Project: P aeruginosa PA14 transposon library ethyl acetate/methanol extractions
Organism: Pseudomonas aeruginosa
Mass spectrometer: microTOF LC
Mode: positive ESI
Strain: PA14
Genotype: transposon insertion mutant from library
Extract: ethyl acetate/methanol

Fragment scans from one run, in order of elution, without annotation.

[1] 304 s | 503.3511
mz_array: [69.0730,79.0517,95.0831,95.8959,99.0420,107.0834,111.1123,135.1217,153.1258,171.1361,315.2289,385.2848,451.1800,501.2803,503.3554]
intensity_array: [2,2,1,2,1,2,2,7,33,21,2,1,2,2,100]

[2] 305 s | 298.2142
mz_array: [145.0472,159.0675,160.0720,168.0763,169.0793,172.0758,173.0823,184.0742,185.0832,186.0878,198.0909,200.1006,298.2164]
intensity_array: [1,19,3,3,1,8,2,25,19,6,2,2,100]

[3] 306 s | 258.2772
mz_array: [118.0627,126.0398,147.0681,157.0140,158.0540,159.0734,161.0490,175.0639,176.0677,186.0537,187.0572,188.0736,194.9497,198.1040,200.1006,205.1361,212.1051,240.2654,251.0746,256.2958,258.2809]
intensity_array: [6,7,8,5,7,4,12,100,7,6,7,6,5,5,7,6,4,9,7,8,12]

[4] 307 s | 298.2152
mz_array: [159.0674,160.0708,168.0787,172.0752,173.0811,184.0748,185.0817,186.0876,198.0910,199.0991,298.2166]
intensity_array: [26,3,4,12,4,31,18,6,3,1,100]

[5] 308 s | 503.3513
mz_array: [97.0604,107.0819,109.1046,135.1168,153.1262,154.1289,171.1365,189.1450,333.1310,503.3540]
intensity_array: [1,1,1,5,12,1,5,1,1,100]

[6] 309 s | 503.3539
mz_array: [97.0696,107.0844,109.0980,111.1167,125.1350,135.1177,153.1270,154.1311,171.1375,172.1375,189.1430,503.3568]
intensity_array: [1,1,1,2,1,4,13,1,7,1,1,100]

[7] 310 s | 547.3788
mz_array: [142.9439,177.1068,242.1662,247.2079,277.1715,286.1721,288.1987,289.2168,302.1938,313.1277,318.1216,329.1639,379.1760,380.1599,389.1230,415.8327,433.2069,544.3089,545.2610,547.3823]
intensity_array: [2,3,4,3,3,5,2,3,2,2,4,3,4,3,3,4,3,4,4,100]

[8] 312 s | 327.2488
mz_array: [128.0513,135.0616,147.0268,159.0668,161.0733,166.9998,172.0750,173.0832,175.0599,183.0704,184.0779,185.0782,186.0898,197.0825,198.0941,199.0962,200.1079,210.0903,211.0945,213.1089,228.1317,245.1111,256.1725,296.2837,312.1921,324.2334,325.2334,327.2482]
intensity_array: [3,3,6,16,5,4,30,23,11,4,10,6,15,3,14,10,8,4,8,5,4,3,4,5,3,25,25,100]

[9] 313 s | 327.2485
mz_array: [120.0449,145.0474,146.0317,147.0656,159.0690,160.0720,172.0752,173.0795,174.0833,180.0799,184.0741,185.0803,186.0919,198.0896,199.0906,200.1009,212.1092,229.1248,246.0804,249.1697,254.1501,265.1026,267.2344,271.1142,283.2001,324.2274,325.2324,327.2515]
intensity_array: [4,4,5,4,11,5,55,25,5,4,12,4,19,22,10,9,5,6,5,4,5,5,5,7,4,19,15,100]

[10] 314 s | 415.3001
mz_array: [132.0419,151.1047,163.1430,227.0839,245.1015,263.1034,285.9420,291.2261,293.0673,306.0067,307.0446,332.9801,413.1863,415.3054]
intensity_array: [6,7,6,7,5,7,7,5,4,5,5,6,6,100]

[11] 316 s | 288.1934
mz_array: [147.0688,159.0710,175.0634,176.0672,184.0730,186.0551,187.0607,188.0677,189.0745,201.0761,268.3012,286.1803,286.3141,288.1960]
intensity_array: [7,5,39,6,3,52,4,14,6,3,4,65,4,100]

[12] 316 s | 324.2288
mz_array: [136.1085,156.0858,159.0677,160.0726,161.0737,167.0661,168.0838,170.0618,172.0751,173.0831,177.0203,180.0440,182.1075,183.0666,184.0763,185.0788,186.0916,198.0894,199.0939,210.0884,224.1079,225.1156,228.1323,242.1501,256.1690,310.2925,322.2168,324.2313]
intensity_array: [2,2,31,7,2,4,5,2,41,5,3,2,2,12,28,12,10,44,8,9,4,3,2,2,4,3,2,100]
